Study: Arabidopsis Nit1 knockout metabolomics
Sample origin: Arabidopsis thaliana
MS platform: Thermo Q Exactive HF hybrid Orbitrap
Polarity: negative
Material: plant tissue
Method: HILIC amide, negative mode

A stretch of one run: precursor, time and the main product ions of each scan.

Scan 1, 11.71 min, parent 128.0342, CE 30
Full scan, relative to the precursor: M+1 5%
51.5421 27
51.8094 25
83.5936 32
96.0156 31
128.0342 999

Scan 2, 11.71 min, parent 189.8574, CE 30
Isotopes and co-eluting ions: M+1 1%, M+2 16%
61.9871 155
101.9510 16
143.8642 999
161.8749 497
189.8576 136

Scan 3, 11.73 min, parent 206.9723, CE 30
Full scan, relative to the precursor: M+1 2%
70.9720 11
73.0282 14
75.0017 28
115.0213 15
117.0090 12
118.9919 407
129.9346 12
160.9160 46
161.0439 25
162.9820 999
206.9722 296

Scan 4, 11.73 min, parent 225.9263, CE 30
61.9870 999
225.9264 596

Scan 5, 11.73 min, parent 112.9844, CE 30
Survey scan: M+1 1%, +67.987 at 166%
52.1537 742
55.1343 670
55.1373 759
61.4863 785
68.9943 999

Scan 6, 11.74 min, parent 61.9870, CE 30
61.9870 999

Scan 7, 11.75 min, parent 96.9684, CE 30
78.9578 999
79.9559 17
96.9684 139

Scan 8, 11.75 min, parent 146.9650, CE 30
61.9870 999
87.9242 13
102.9475 34

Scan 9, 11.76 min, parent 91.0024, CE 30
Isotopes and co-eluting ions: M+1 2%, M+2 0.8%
91.0291 999

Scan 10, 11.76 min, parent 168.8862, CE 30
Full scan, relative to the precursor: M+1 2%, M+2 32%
61.9870 92
122.8931 999

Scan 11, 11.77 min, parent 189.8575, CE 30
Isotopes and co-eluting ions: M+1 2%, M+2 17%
61.9870 167
101.9506 15
143.8642 999
161.8749 497
189.8576 153

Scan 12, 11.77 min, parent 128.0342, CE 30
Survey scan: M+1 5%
62.2140 24
88.0110 27
128.0342 999

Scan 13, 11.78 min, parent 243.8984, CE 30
61.9870 999
103.9191 139
105.9165 15
105.9239 43
149.9123 82
151.9167 80
195.9047 13
197.9062 495
213.9161 32
215.9200 129
218.0041 11
218.0250 10
243.8994 387

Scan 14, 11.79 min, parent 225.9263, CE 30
61.9870 999
225.9264 609

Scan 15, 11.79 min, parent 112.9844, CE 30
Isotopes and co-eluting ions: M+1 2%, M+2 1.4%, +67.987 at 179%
57.0771 529
68.9945 999
70.0452 504
85.0283 651
110.8642 493

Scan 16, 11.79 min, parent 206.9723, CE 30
73.0283 17
75.0023 23
78.9579 19
118.9920 352
160.8663 20
160.9167 61
160.9464 18
161.0450 18
162.9820 999
206.9724 252

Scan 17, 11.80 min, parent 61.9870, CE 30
61.9870 999

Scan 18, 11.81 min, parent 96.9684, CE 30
78.9578 999
79.9559 16
96.9683 157

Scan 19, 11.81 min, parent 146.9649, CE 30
58.9577 11
61.9870 999
87.9239 14
102.9476 40

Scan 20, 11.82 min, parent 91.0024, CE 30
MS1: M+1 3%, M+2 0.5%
59.7358 999
76.4696 979

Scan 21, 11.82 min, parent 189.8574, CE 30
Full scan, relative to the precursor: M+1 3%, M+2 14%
61.9870 153
143.8642 999
161.8749 470
189.8573 141

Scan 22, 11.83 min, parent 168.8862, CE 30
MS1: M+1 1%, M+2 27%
61.9870 93
122.8713 11
122.8931 999

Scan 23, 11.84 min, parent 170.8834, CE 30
61.9870 91
122.8923 11
124.8901 999

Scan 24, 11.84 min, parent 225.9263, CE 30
61.9870 999
218.2811 10
225.9265 625

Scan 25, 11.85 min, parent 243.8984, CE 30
61.9870 999
103.9191 122
105.9165 13
105.9240 51
149.9122 69
151.9166 74
195.9053 28
197.9062 462
213.9165 41
215.9199 169
243.8994 447

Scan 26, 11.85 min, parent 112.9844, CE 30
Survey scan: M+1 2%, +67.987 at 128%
68.9944 999
75.9415 502
85.0273 486
102.0315 439

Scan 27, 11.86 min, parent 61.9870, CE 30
61.9870 999

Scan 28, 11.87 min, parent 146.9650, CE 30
61.9870 999
102.9473 16
146.9653 11

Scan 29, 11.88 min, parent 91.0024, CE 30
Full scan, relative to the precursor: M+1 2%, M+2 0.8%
52.9946 855
52.9975 882
56.0646 764
57.9046 904
60.0681 712
62.0550 793
67.0761 778
67.8953 679
68.9823 937
69.9464 873
70.9748 999
72.9671 785
75.8720 842

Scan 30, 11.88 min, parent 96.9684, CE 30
53.0517 12
78.9578 999
79.9559 26
93.1085 13
96.9682 150

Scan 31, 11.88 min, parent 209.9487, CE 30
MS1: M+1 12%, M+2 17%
61.9870 999
63.5999 10
64.7887 10
87.2702 11
123.3810 12
187.3228 11
201.6427 13
209.9488 714

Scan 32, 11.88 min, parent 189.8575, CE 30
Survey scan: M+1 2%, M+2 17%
61.9870 172
143.8642 999
161.8749 469
189.8573 156

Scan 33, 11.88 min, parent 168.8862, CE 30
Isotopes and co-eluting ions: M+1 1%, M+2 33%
61.9870 97
122.8931 999
122.9150 12

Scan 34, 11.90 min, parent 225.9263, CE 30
61.9870 999
225.9264 584

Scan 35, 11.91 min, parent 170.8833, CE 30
61.9870 88
124.8901 999

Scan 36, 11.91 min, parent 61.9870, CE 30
61.9870 999

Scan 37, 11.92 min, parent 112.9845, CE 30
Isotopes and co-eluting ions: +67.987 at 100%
63.9119 913
68.9945 933
85.0280 999
96.8557 951

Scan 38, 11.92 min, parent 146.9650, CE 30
61.9870 999
87.9241 11
102.9476 20
109.8560 11

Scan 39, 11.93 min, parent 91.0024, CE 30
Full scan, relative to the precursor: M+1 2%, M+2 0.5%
63.9280 999
88.4275 768

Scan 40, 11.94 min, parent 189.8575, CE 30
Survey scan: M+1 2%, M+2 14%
61.9871 153
143.8642 999
161.8748 499
189.8575 153

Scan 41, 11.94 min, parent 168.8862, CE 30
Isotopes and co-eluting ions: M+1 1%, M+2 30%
61.9870 95
122.8931 999
122.9151 11

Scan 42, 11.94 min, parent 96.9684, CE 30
78.9578 999
79.9561 20
96.9681 115

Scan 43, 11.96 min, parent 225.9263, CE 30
61.9870 999
225.9265 576

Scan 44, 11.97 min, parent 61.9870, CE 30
61.9870 999

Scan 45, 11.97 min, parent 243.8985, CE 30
61.9870 999
103.9192 117
105.9170 24
105.9240 50
149.9121 64
151.9168 61
195.9048 25
197.9062 456
213.9156 42
215.9203 159
243.8992 445

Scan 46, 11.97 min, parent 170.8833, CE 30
61.9870 106
122.8931 16
124.8901 999

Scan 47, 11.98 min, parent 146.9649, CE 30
61.9870 999
102.9472 14

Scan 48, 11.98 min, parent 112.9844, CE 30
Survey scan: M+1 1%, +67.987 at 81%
56.0988 635
59.7802 682
62.7527 622
63.4525 637
68.9944 999
71.4080 717
73.0346 877
84.6086 736
100.2959 716
100.4931 637
100.5271 730

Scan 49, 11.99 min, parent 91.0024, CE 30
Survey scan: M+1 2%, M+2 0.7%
78.9864 999

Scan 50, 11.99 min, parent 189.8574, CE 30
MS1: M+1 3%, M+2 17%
61.9870 147
143.8642 999
161.8749 486
189.8576 142

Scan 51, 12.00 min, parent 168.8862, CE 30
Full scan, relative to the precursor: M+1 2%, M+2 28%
61.9870 91
122.8931 999
122.9142 11

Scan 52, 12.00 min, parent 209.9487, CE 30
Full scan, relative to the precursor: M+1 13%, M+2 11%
61.9871 999
151.9810 10
188.8328 10
209.9489 742

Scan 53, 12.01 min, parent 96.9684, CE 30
74.0288 12
78.9578 999
79.9560 17
83.8839 10
96.9678 120

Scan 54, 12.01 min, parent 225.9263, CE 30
61.9870 999
225.9264 571

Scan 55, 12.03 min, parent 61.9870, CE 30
61.9870 999

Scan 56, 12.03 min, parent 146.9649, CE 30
50.1173 10
61.7909 13
61.9871 999
69.2114 13
81.2327 11
102.9478 13
129.6661 11

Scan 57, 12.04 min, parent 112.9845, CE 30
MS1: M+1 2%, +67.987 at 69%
68.9944 999
82.5276 655
100.3205 639
110.5225 622

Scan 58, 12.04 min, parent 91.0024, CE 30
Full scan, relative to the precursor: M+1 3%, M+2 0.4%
62.6908 999
71.0883 939
77.4348 983
83.3421 922

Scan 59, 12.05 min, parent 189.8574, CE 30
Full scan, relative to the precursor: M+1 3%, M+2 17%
61.9870 151
143.8362 10
143.8642 999
161.8749 511
189.8575 145

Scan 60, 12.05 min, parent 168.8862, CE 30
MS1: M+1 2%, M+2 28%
61.9870 93
122.8931 999
122.9144 12

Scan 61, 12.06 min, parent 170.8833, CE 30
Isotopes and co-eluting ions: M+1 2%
61.9870 88
122.8929 17
124.8901 999

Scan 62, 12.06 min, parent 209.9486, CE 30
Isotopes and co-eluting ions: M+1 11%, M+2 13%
61.9870 999
172.1831 10
209.9488 730

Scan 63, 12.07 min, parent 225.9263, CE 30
61.9870 999
225.9264 696

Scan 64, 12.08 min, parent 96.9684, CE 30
78.9578 999
79.9564 29
89.0117 14
96.9684 109

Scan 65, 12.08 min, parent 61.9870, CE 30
61.9870 999

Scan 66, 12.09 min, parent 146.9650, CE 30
61.9870 999
102.9476 15

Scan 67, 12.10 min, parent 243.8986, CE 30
61.9870 999
103.9191 109
105.9167 11
105.9233 30
149.9128 52
151.9164 51
195.9057 25
197.9062 469
213.9176 43
215.9204 117
243.8992 421

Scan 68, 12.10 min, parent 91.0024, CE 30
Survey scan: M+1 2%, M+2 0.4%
52.4760 999
75.9417 843

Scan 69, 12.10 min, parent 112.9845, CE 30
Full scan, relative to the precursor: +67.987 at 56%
62.9420 824
64.9635 999
80.1678 811
83.8481 849
85.1595 775

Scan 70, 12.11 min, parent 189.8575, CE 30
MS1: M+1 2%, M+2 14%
61.9870 169
143.8642 999
143.8915 13
161.8749 484
189.8576 147

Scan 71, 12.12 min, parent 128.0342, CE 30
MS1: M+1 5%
86.8666 24
128.0342 999

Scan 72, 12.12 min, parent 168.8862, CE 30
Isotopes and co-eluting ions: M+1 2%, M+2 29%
61.9871 88
122.8710 11
122.8931 999

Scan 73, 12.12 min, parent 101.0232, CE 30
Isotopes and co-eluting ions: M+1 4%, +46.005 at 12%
59.0126 563
73.0282 999
82.9178 75
101.0234 585

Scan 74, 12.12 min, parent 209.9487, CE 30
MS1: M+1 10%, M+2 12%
61.9870 999
70.0987 10
116.1164 10
209.9488 735

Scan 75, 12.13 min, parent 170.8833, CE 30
61.9870 92
124.8901 999

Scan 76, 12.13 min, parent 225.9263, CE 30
61.9870 999
225.9264 615

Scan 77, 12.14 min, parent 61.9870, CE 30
61.9870 999

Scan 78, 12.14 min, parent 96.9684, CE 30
64.9707 15
78.9578 999
79.9563 27
96.9682 159

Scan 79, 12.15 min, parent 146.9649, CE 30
61.9870 999
146.9660 12

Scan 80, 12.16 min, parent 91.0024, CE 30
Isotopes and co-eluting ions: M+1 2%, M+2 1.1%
50.2541 934
68.6854 921
84.0165 999

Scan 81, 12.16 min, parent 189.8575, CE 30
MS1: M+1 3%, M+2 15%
61.9870 153
143.8642 999
161.8749 469
189.8575 130

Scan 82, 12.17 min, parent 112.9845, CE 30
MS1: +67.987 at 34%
51.5513 906
60.6701 754
68.9534 740
68.9946 999
100.6851 712

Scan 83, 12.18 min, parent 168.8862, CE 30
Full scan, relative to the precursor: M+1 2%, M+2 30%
61.9870 92
122.8931 999

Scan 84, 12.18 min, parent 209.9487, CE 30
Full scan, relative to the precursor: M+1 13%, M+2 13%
61.9870 999
164.9626 11
209.9488 779

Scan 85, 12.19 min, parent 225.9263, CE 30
61.9870 999
225.9264 617

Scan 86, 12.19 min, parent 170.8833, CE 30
61.9871 95
122.8929 16
124.8901 999

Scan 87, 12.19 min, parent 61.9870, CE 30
61.9870 999

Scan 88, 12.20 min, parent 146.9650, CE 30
61.9870 999

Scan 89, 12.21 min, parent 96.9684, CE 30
54.9081 13
78.9578 999
79.9559 24
96.9683 145

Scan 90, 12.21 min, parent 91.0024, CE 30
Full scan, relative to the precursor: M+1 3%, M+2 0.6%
59.6601 900
60.9751 908
63.1173 931
65.2385 963
65.9596 836
70.7680 999

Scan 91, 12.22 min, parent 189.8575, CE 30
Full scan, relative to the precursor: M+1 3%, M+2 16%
61.9870 163
143.8642 999
161.8749 524
189.8575 156
